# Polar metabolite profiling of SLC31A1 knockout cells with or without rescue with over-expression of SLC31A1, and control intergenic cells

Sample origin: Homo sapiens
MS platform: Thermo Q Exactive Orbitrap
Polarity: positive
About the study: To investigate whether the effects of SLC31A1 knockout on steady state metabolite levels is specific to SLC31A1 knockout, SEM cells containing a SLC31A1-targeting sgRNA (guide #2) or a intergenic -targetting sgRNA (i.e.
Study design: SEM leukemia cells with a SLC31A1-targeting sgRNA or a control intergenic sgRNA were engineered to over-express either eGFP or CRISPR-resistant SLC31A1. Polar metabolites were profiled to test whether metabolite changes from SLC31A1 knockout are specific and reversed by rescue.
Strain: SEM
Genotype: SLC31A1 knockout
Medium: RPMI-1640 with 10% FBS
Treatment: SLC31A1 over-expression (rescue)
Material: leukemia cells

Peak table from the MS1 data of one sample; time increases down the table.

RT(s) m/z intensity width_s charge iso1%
661 712.223 5.4e5 29 - -
661 712.293 4.5e5 10 - -
661 348.070 4.4e5 19 - -
661 507.964 4.2e5 13 - -
661 746.098 2.9e5 11 - -
661 905.827 2.5e5 18 - -
662 546.999 1.6e6 16 1 22
662 194.085 8.6e5 48 - -
662 766.624 5.6e5 24 - -
662 830.509 5.6e5 35 - -
662 273.037 4.2e5 16 - -
662 525.031 4.0e5 13 - -
662 711.937 3.6e5 43 - -
662 139.018 3.3e5 14 - -
662 560.925 3.3e5 11 - -
662 563.923 2.6e5 14 - -
662 720.223 2.5e5 26 - -
662 124.041 2.2e5 50 - -
662 553.061 2.0e5 13 - -
664 567.970 5.6e5 18 - -
664 905.917 5.4e5 6 - -
664 508.034 5.2e5 11 - -
664 830.425 5.2e5 43 - -
664 534.000 2.0e5 13 - -
667 766.855 4.6e5 22 - -
667 247.103 3.8e5 11 - -
667 346.125 3.3e5 18 - -
667 611.977 2.4e5 19 - -
667 545.960 2.3e5 16 - -
669 830.675 9.7e5 19 - -
669 261.072 7.2e5 18 - -
669 351.140 7.0e5 19 - -
669 737.995 5.6e5 13 1 29
669 711.865 3.4e5 8 - -
669 620.073 3.4e5 19 - -
669 337.172 2.1e5 16 - -
670 266.088 5.0e5 27 - -
670 281.099 4.8e5 34 - -
670 308.098 4.1e5 14 - -
670 217.045 2.2e5 13 - -
